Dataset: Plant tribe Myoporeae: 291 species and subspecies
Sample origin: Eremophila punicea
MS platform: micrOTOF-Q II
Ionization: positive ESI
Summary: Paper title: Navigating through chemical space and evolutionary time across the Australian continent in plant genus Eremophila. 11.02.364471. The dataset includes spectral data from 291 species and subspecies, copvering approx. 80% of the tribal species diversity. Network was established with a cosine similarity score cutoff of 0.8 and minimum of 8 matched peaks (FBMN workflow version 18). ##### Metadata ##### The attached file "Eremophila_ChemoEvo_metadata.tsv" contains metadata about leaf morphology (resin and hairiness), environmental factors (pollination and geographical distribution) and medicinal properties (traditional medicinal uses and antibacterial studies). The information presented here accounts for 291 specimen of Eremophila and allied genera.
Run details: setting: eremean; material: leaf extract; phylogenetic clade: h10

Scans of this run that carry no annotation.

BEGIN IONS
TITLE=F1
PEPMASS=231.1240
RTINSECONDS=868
67.0561 24
69.0318 34
77.0383 39
79.0566 60
81.0329 169
83.0488 999
84.0537 88
85.0661 28
91.0524 128
93.0702 99
94.0720 31
95.0496 57
97.0306 91
103.0531 28
105.0703 147
106.0756 30
107.0865 146
109.0611 31
115.0550 27
119.0864 39
121.0650 46
121.1086 27
128.0628 37
129.0715 25
131.0864 29
133.0643 67
135.0782 38
135.1180 163
136.0960 31
136.1199 25
142.0767 47
147.0744 42
149.0957 174
150.0937 36
155.0653 24
172.0926 35
END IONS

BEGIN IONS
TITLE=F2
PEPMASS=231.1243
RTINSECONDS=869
67.0543 41
69.0312 41
77.0382 28
79.0523 93
81.0322 138
81.0675 34
83.0489 999
84.0514 27
91.0534 89
93.0698 161
95.0501 67
97.0264 61
103.0571 34
105.0685 193
107.0476 43
107.0853 145
115.0560 29
117.0695 38
119.0853 32
121.0650 51
128.0607 45
129.0650 38
131.0829 27
133.0652 55
135.0772 32
135.1152 153
136.1167 33
143.0861 66
147.0857 20
149.0956 220
150.1068 24
156.0994 21
159.1157 32
165.0688 41
171.0810 24
172.0845 21
END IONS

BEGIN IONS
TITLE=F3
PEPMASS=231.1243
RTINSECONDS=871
67.0517 41
69.0323 33
77.0367 56
79.0535 73
81.0333 129
81.0692 35
83.0492 999
84.0532 51
85.0643 23
91.0536 127
93.0701 82
95.0498 34
95.0867 24
97.0280 68
105.0704 162
106.0724 27
107.0485 22
107.0849 132
108.0891 28
109.0651 35
117.0699 39
119.0854 45
121.0676 36
128.0620 33
129.0714 30
133.0659 55
135.0820 31
135.1180 117
136.1150 25
141.0672 21
145.1022 26
147.0799 26
149.0976 295
150.1004 23
159.1116 21
169.1023 28
END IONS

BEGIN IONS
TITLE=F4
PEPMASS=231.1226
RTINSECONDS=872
65.0382 33
69.0358 42
77.0396 29
79.0549 77
81.0324 166
81.0693 64
83.0484 999
84.0509 72
91.0546 101
93.0698 103
95.0495 73
97.0288 64
105.0705 185
107.0858 224
109.0645 75
109.1231 35
117.0697 41
119.0844 75
121.0639 36
128.0622 41
129.0657 36
131.0829 27
132.0548 33
132.0930 30
133.0664 85
135.1170 162
136.0847 43
143.0849 51
149.0962 374
155.0836 54
159.0775 55
159.1129 27
169.1322 26
170.1019 27
171.0865 33
215.1418 28
END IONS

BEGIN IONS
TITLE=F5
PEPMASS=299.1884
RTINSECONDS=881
133.0648 80
145.1012 44
159.1169 46
167.0329 54
168.0342 31
256.0721 543
257.0789 78
284.0676 999
285.0710 191
END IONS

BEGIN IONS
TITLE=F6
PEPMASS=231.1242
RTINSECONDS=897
69.0368 48
79.0524 99
81.0329 130
83.0484 999
91.0524 133
93.0699 147
95.0492 72
97.0269 75
105.0664 285
107.0861 101
117.0729 85
119.0847 93
121.0636 72
129.1458 54
130.0811 52
133.0679 90
135.0753 92
135.1167 222
145.0887 59
149.0934 314
157.0831 47
159.1163 52
172.0898 48
180.0838 72
187.1157 72
END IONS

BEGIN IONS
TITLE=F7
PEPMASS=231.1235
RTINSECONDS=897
69.0325 45
77.0385 32
79.0535 68
81.0333 131
83.0492 999
84.0518 54
85.0734 49
91.0528 175
93.0376 33
93.0724 132
97.0286 57
105.0705 263
106.0717 35
107.0846 133
109.0604 57
115.0543 41
117.0892 39
119.0890 61
120.0847 37
121.0631 65
129.0685 83
131.0882 72
132.0934 34
133.0643 110
135.1182 267
136.1285 41
142.0816 41
147.0833 61
149.0947 170
150.0980 50
155.0886 57
159.1109 54
169.0952 42
170.1178 31
172.0857 41
END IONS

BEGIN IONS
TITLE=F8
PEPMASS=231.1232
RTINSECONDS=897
67.0554 34
79.0564 54
81.0326 150
81.0660 30
83.0488 999
84.0521 51
85.0657 28
91.0560 132
93.0318 23
93.0707 114
95.0517 44
97.0270 66
105.0711 185
107.0505 22
107.0836 161
108.0509 21
108.0840 25
109.0992 21
117.0703 37
119.0879 25
121.0658 42
128.0600 30
129.0725 31
131.0910 26
133.0631 73
134.0716 30
135.1165 145
141.0639 23
143.0855 57
145.1047 35
149.0964 216
152.0593 32
159.1068 55
166.0807 24
169.0997 24
185.1470 24
END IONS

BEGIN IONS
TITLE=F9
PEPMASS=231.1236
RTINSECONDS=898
67.0554 36
69.0325 72
77.0385 41
79.0534 102
81.0317 183
83.0488 999
84.0539 63
85.0616 41
91.0550 94
93.0712 89
95.0508 43
95.0865 28
97.0271 66
105.0692 180
107.0508 35
107.0841 205
109.0654 47
117.0720 32
119.0853 60
121.0642 53
121.1029 41
123.0846 27
129.0657 108
131.0883 58
133.0656 83
135.1170 197
143.0825 50
145.1085 46
147.0962 27
149.0969 272
150.0909 30
159.0820 28
159.1296 34
171.0847 36
172.0898 30
195.1159 31
END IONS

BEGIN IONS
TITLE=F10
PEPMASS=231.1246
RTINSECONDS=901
67.0529 72
69.0352 46
77.0393 35
79.0539 59
81.0330 137
83.0490 999
84.0526 45
91.0551 116
93.0696 140
95.0487 104
95.0841 30
97.0302 49
105.0702 255
107.0854 208
109.0641 25
109.1020 39
116.0588 29
117.0692 72
119.0853 48
121.0296 30
121.0641 44
121.0997 26
129.0687 59
131.0464 23
131.0872 65
133.0647 79
135.1167 102
143.0825 39
145.1023 32
147.0806 23
149.0951 335
150.1035 25
159.0807 36
159.1206 37
171.0858 26
187.1110 33
END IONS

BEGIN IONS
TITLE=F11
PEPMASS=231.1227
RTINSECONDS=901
67.0505 55
69.0332 48
77.0384 61
79.0540 128
81.0332 107
81.0694 35
83.0484 999
84.0513 60
85.0637 35
91.0525 151
93.0689 176
95.0498 31
97.0289 81
103.0540 43
105.0699 204
107.0860 194
109.0651 36
115.0545 42
116.0575 28
117.0696 50
119.0850 90
121.0661 32
128.0630 46
129.0723 50
131.0872 33
133.0665 65
135.0785 28
135.1151 170
136.0892 34
136.1180 35
145.0973 32
149.0958 260
150.1060 42
159.0771 44
170.1088 33
195.1149 45
END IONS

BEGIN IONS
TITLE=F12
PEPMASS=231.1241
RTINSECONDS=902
67.0561 62
69.0366 40
77.0384 41
79.0563 75
81.0328 202
83.0490 999
84.0567 27
85.0643 28
91.0525 130
93.0334 26
93.0685 150
95.0486 26
97.0289 76
105.0694 211
107.0463 45
107.0861 117
109.0645 42
115.0514 34
117.0725 41
119.0877 63
121.0640 73
128.0603 38
129.0690 53
131.0877 58
133.0627 78
135.0807 55
135.1151 135
136.0992 40
143.0861 30
145.0974 32
147.0848 29
149.0961 270
150.1000 43
155.0873 44
159.0914 44
172.0878 37
END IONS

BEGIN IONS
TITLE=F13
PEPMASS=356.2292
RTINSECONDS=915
57.0680 122
83.0503 289
85.0658 999
86.0712 76
91.0519 74
93.0709 174
107.0870 176
119.0850 591
120.0893 76
121.0634 112
121.0891 62
135.1166 167
139.1163 74
157.1073 55
163.1099 67
201.1668 148
219.1736 89
END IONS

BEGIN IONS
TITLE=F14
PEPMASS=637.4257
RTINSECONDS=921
95.0834 115
109.1010 46
119.0834 126
135.0891 40
135.1193 68
145.1001 44
147.1153 61
153.0955 69
160.1186 47
173.1438 38
179.1099 41
185.1362 35
205.1288 45
207.1717 35
213.1910 43
215.1788 50
219.1361 142
227.1782 129
255.2101 999
256.2169 187
283.2040 160
284.2227 60
301.2136 881
302.2139 287
303.2171 89
319.2118 48
347.2842 35
354.2197 33
459.2148 34
END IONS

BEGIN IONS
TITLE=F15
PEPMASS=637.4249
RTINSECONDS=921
93.0853 25
95.0847 34
105.0700 29
109.1006 67
119.0849 65
131.0880 29
133.1024 26
135.1253 90
145.1014 31
149.1292 39
159.1217 66
161.1401 27
163.1593 38
165.0988 27
171.1196 27
173.1443 57
191.1003 28
193.1161 36
205.1178 43
219.1385 89
220.1375 31
227.1973 66
237.1149 31
253.1928 25
255.2117 886
256.2120 143
283.2045 166
283.2740 38
284.2149 36
301.2154 999
302.2183 211
302.3058 31
319.1954 26
319.2294 32
END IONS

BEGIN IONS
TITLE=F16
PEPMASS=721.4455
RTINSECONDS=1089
81.0679 21
95.0864 29
97.0978 29
105.0709 61
109.0991 39
119.0855 350
120.0908 47
127.1134 40
131.0891 26
133.1022 28
135.0821 22
135.1167 38
145.0986 163
146.1006 47
147.1166 22
149.1330 32
159.1185 157
163.1437 40
173.1321 625
174.1365 91
175.1451 20
185.1329 70
209.1385 28
219.1388 77
225.1551 25
227.1789 99
228.1771 29
245.1519 37
255.2096 610
256.2143 91
265.1931 129
283.2062 191
283.2823 24
284.2151 37
301.2146 999
302.2185 168
END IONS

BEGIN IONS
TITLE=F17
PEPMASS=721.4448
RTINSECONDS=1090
105.0708 32
109.1020 34
119.0852 386
120.0897 46
123.1149 25
127.1136 20
133.0999 37
135.0799 30
135.1217 33
145.1016 174
146.1016 35
149.1348 22
157.1035 27
159.1166 182
160.1174 32
163.1532 19
171.1200 19
173.1329 826
174.1363 131
185.1316 52
191.1078 32
199.1463 27
209.1445 22
219.1360 64
220.1376 36
225.1571 34
227.1790 104
228.1794 25
255.2089 633
256.2167 115
265.1966 91
283.2053 262
284.2077 45
301.2145 999
302.2168 165
303.2228 24
END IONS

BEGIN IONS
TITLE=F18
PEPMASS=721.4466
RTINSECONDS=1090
95.0855 24
105.0710 71
107.0885 28
109.1030 49
119.0860 451
120.0880 55
123.1193 27
133.1008 40
135.0783 29
135.1164 95
145.1010 172
157.1009 27
159.1168 201
160.1225 31
161.1326 25
163.1486 29
173.1326 959
174.1360 147
185.1311 53
191.1061 19
199.1501 36
209.1383 26
219.1397 60
220.1412 18
225.1634 37
227.1789 125
228.1792 31
255.2093 602
256.2140 126
265.1970 61
266.1964 30
283.2033 262
284.2101 55
301.2151 999
302.2213 216
303.2280 19
END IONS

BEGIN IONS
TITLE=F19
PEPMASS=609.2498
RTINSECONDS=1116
109.1055 794
347.2341 779
591.2552 999
END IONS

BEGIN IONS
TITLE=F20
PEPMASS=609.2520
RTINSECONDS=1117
219.1745 866
555.5792 999
END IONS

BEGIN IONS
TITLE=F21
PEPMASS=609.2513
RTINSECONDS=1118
519.2353 999
591.5096 866
END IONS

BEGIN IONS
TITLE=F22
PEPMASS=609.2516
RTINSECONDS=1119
135.1051 999
263.2519 803
555.8099 868
591.2509 900
591.3947 803
END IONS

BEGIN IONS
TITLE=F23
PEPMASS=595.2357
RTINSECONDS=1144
535.2375 999
536.2280 752
547.9721 646
END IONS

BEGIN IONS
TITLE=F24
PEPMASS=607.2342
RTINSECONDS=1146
531.2365 999
547.2539 970
END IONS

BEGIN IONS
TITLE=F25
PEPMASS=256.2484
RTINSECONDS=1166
71.0840 268
74.0589 211
86.0576 160
88.0745 999
95.0842 152
102.0909 329
107.0839 164
116.1045 191
123.1090 123
130.1455 133
END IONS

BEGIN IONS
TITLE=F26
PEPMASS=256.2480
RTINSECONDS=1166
67.0527 118
69.0662 98
71.0852 198
74.0579 192
85.1011 81
88.0742 999
102.0909 554
130.1232 90
200.2025 97
214.1936 95
END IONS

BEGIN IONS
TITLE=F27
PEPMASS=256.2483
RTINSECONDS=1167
69.0697 83
71.0484 83
71.0835 114
74.0596 180
81.0690 75
83.0860 70
85.1015 82
88.0752 999
89.0761 65
95.0848 73
97.0610 56
100.0729 157
102.0907 608
111.0760 56
116.1088 90
130.1242 148
135.1166 59
144.1357 71
156.0600 71
158.1649 56
229.0473 61
END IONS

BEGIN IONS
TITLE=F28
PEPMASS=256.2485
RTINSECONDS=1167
69.0709 87
71.0495 47
71.0864 144
74.0595 327
81.0686 67
83.0838 108
88.0754 999
89.0822 112
95.0828 87
97.0651 48
100.0720 80
102.0906 515
116.1063 162
122.1087 49
130.1253 54
144.1404 99
186.2148 47
200.1971 52
END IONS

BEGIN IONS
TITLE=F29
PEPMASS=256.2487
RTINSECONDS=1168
69.0662 129
71.0862 148
74.0602 275
81.0701 59
83.0827 110
85.0967 80
86.0586 154
88.0754 999
89.0784 94
93.0707 71
95.0837 74
97.1042 88
100.0787 68
102.0892 632
103.0938 75
111.0798 60
114.0869 77
116.1067 211
130.1228 83
156.1813 62
158.1536 92
172.1641 132
200.1942 64
END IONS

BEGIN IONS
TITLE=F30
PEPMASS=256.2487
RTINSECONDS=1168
67.0518 49
69.0684 163
71.0494 46
71.0853 171
72.0460 65
72.0819 46
74.0599 231
81.0731 46
83.0853 114
84.0817 77
88.0752 999
89.0826 75
100.0756 52
102.0913 591
111.0983 89
116.1066 236
143.1280 58
158.1559 49
END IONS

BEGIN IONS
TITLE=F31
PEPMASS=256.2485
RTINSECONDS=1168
69.0674 145
71.0486 122
71.0838 248
74.0593 289
83.0861 110
85.0635 51
85.1031 84
86.0552 47
88.0751 999
95.0782 73
97.0630 64
100.0762 51
102.0911 749
116.1072 233
128.0985 56
130.1294 64
144.1392 91
158.1877 45
166.1632 49
172.1634 81
200.1955 57
END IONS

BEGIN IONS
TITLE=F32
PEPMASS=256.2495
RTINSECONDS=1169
57.0681 53
69.0711 100
71.0496 49
71.0873 139
74.0593 298
81.0689 66
83.0828 82
85.0608 83
85.0999 93
86.0610 51
88.0745 999
95.0872 71
97.0689 48
97.0973 67
100.0762 74
102.0906 651
103.0915 75
116.1086 163
128.0953 60
144.1392 91
186.1884 46
END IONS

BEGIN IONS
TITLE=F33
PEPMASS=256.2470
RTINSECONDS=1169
58.0724 69
67.0490 75
69.0695 192
71.0865 88
72.0825 73
74.0604 236
83.0475 78
83.0874 62
85.0995 81
88.0765 999
89.0823 52
95.0884 93
97.1008 97
100.0772 75
102.0910 568
111.1150 82
114.0885 122
115.1096 52
116.1059 114
126.1274 62
130.1260 71
144.1404 65
145.1453 76
158.1472 56
172.1778 58
END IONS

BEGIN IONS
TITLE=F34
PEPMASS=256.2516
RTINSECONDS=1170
69.0689 96
71.0850 107
72.0801 64
74.0590 276
81.0749 54
83.0860 98
85.1035 81
88.0743 999
97.1295 48
102.0880 464
111.0815 58
116.1051 127
119.0815 53
130.1208 83
135.1227 47
172.2080 44
END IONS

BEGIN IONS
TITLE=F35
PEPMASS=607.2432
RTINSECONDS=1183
313.2874 192
547.2263 999
547.3135 257
548.1893 196
548.2445 439
548.3284 251
END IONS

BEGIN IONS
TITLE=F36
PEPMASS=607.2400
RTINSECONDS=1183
293.1538 322
412.3488 269
427.3483 387
547.2214 999
548.2388 569
END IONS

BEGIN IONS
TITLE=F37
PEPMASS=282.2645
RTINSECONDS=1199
67.0551 203
69.0696 684
70.0737 66
71.0856 293
72.0805 93
79.0583 104
81.0693 291
83.0477 67
83.0860 999
84.0853 82
85.1004 195
86.0591 211
86.1008 64
93.0691 207
95.0861 368
97.0645 257
97.1004 588
100.0750 349
100.1176 60
107.0843 197
109.1003 176
111.0792 147
111.1148 154
114.0907 256
114.1190 58
121.0986 213
122.1027 86
125.0974 102
128.1065 75
135.1180 109
136.1230 74
137.1331 73
139.1071 85
149.1291 136
163.1509 64
177.1631 75
END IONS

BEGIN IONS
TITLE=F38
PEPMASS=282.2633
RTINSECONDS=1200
67.0541 191
69.0699 959
70.0681 102
71.0465 71
71.0857 517
79.0553 98
81.0700 439
83.0471 141
83.0848 999
85.0671 115
85.1015 280
86.0595 237
86.1013 69
87.0661 65
93.0693 254
95.0857 495
97.0637 343
97.1023 798
100.0756 466
107.0845 313
109.0997 192
111.0767 216
111.1150 217
114.0904 450
121.1002 82
123.1141 174
125.0936 243
128.1099 105
135.1169 440
139.1122 200
142.1213 84
149.1316 118
153.1277 61
156.1377 94
265.2621 97
275.7605 71
END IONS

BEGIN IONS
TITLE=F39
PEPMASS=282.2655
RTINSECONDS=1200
67.0548 169
69.0698 899
71.0857 239
72.0413 75
72.0820 61
79.0523 96
81.0700 266
83.0449 81
83.0855 999
84.0865 83
85.0610 65
85.1038 152
86.0568 235
86.0948 63
93.0685 261
95.0859 259
97.0628 253
97.1018 877
98.1053 68
100.0744 220
107.0841 312
109.1000 212
110.1009 60
111.0813 200
111.1179 183
114.0921 292
121.1023 298
122.1051 79
123.1155 68
125.0950 192
128.1036 123
135.1186 110
139.1075 73
142.1222 106
149.1338 148
247.2361 76
END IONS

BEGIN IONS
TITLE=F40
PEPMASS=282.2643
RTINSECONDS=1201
67.0538 176
69.0700 928
70.0676 113
71.0850 231
72.0429 57
72.0818 93
79.0536 214
81.0696 328
83.0483 112
83.0856 999
85.1020 200
86.0580 171
86.0977 78
93.0694 361
95.0856 315
97.0643 303
97.1005 639
100.0754 327
107.0857 214
109.1015 250
111.0825 209
111.1160 205
114.0918 316
121.1010 252
125.0932 125
125.1339 94
128.1073 110
135.1166 253
137.1272 61
139.1111 101
149.1317 117
153.1229 69
156.1348 62
163.1476 55
198.1823 62
240.2655 69
END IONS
